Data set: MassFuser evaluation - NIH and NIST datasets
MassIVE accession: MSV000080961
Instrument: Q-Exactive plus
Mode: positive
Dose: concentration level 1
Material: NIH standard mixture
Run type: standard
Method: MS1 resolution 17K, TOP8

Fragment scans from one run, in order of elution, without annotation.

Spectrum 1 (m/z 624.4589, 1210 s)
[
366.2768, 100
226.9516, 21
367.2810, 18
90.9767, 17
216.9223, 16
158.9648, 12
80.9482, 9
207.0995, 8
624.4553, 8
382.2724, 7
550.3885, 4
384.2879, 4
64.9779, 4
281.1728, 3
57.0703, 3
85.1017, 3
424.2832, 3
59.0497, 3
179.0677, 3
160.0738, 2
71.0860, 2
143.0380, 2
]

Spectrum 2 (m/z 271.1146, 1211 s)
[
271.1150, 100
135.0030, 17
230.1401, 4
148.0878, 3
225.1112, 3
124.0867, 3
162.9987, 2
161.8810, 2
259.8712, 2
156.8565, 2
124.1608, 2
]

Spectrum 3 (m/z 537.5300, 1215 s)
[
282.2781, 100
281.2950, 33
299.3047, 21
283.2830, 5
80.9478, 4
329.9963, 4
423.4610, 3
234.9949, 3
90.9765, 3
383.7368, 3
128.9535, 3
229.9794, 3
]

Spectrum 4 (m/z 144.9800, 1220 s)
[
121.9661, 100
62.9294, 17
103.9555, 10
144.9821, 5
85.0397, 3
59.0608, 2
]

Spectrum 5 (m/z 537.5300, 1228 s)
[
282.2783, 100
299.3051, 27
281.2941, 26
282.3068, 5
283.2819, 4
80.9478, 4
128.9534, 4
90.9764, 3
245.8740, 3
160.0853, 2
84.1142, 2
]

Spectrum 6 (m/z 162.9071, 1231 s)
[
90.9767, 100
139.0266, 72
121.0164, 58
122.0716, 32
140.0826, 14
105.0341, 11
146.0955, 10
121.0756, 10
122.0846, 10
106.9053, 9
]

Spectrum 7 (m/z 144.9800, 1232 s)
[
121.9662, 100
62.9294, 17
103.9556, 11
144.9822, 4
85.0397, 2
]

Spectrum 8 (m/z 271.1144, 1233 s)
[
271.1149, 100
135.0029, 19
230.1400, 10
188.0806, 3
236.1717, 3
94.8701, 2
]

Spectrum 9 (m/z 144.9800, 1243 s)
[
121.9662, 100
62.9294, 16
103.9556, 10
144.9822, 4
85.0397, 2
]

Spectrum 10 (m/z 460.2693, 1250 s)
[
119.0855, 100
135.0803, 32
90.9766, 15
64.9777, 5
120.0890, 4
158.9640, 4
89.0598, 4
93.9732, 3
80.1125, 3
75.9292, 3
96.0717, 3
]

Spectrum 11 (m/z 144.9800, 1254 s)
[
121.9661, 100
62.9294, 18
103.9555, 11
144.9822, 5
]

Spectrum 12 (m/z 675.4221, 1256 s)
[
675.4225, 100
585.5270, 12
285.1324, 7
389.4221, 7
153.1015, 7
56.0241, 5
]

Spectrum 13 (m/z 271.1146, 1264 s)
[
271.1152, 100
135.0026, 26
230.1396, 3
64.9776, 3
225.1091, 3
215.1340, 2
68.0284, 2
]

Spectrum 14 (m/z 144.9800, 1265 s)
[
121.9661, 100
62.9294, 15
103.9555, 11
144.9822, 4
]

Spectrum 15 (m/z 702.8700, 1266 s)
[
226.9516, 100
90.9767, 65
158.9641, 65
362.9255, 6
294.9377, 5
399.0933, 4
548.3690, 4
692.4073, 4
155.0530, 4
123.1061, 3
]

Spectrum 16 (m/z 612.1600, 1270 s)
[
299.0612, 100
223.0635, 60
355.0709, 48
225.0437, 42
91.0574, 26
285.0101, 20
281.0500, 12
300.0631, 10
283.0275, 8
559.6251, 7
566.4008, 6
90.9767, 6
340.6866, 6
507.6884, 5
201.0497, 5
82.9023, 5
57.9974, 4
]

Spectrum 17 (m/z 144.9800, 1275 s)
[
121.9661, 100
62.9294, 17
103.9555, 11
144.9821, 4
]

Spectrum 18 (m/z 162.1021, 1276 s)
[
162.1023, 100
139.0269, 26
121.0163, 24
90.9766, 15
121.0758, 3
125.9715, 3
122.0831, 3
62.9822, 2
75.0065, 2
]

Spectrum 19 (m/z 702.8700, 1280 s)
[
226.9519, 100
158.9642, 61
90.9767, 54
362.9288, 6
226.9745, 5
64.9777, 4
391.0548, 3
542.3922, 3
128.0544, 3
338.6989, 3
243.9174, 3
118.0350, 3
82.0229, 3
]

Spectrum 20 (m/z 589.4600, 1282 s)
[
59.0608, 100
90.9766, 2
]

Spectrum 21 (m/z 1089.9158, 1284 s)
[
559.5179, 100
313.1803, 33
553.3893, 21
560.5204, 18
400.2271, 2
1001.2914, 2
429.2653, 2
]

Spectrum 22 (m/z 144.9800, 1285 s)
[
121.9661, 100
62.9294, 15
103.9555, 11
144.9821, 4
]

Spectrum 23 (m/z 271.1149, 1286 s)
[
271.1146, 100
135.0029, 32
225.1096, 6
162.9984, 5
64.9777, 4
124.0874, 4
92.8686, 3
69.9308, 3
]

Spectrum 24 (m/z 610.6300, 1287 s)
[
310.3094, 100
282.2784, 97
281.2954, 40
565.5650, 40
309.3259, 28
299.3048, 28
327.3378, 21
64.9777, 7
85.0018, 6
93.0825, 5
135.0023, 5
491.6512, 5
273.1608, 5
74.0969, 5
71.0288, 5
]

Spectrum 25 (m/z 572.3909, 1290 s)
[
190.0258, 100
282.3160, 47
114.0914, 21
193.0496, 18
352.3578, 7
191.0296, 5
71.0854, 5
261.9520, 4
278.7907, 4
537.2517, 4
166.9721, 4
205.7915, 4
156.8160, 4
]

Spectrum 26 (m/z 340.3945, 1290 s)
[
340.3946, 100
57.0703, 9
204.9853, 4
218.8175, 3
71.0860, 2
118.1276, 2
]

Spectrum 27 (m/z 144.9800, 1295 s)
[
121.9661, 100
62.9294, 16
103.9555, 12
144.9821, 4
]

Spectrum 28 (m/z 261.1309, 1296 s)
[
261.1308, 100
58.0656, 6
107.9670, 3
236.9109, 3
112.9996, 2
]

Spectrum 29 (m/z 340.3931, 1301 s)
[
340.3932, 100
57.0705, 4
167.1005, 3
64.9779, 3
116.0711, 3
152.9026, 3
]

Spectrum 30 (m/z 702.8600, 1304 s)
[
226.9517, 100
158.9643, 61
90.9767, 49
362.9261, 10
227.2018, 4
288.0866, 3
430.9129, 3
260.1895, 3
650.0618, 3
178.1063, 3
160.9313, 3
155.9366, 3
57.0705, 2
]
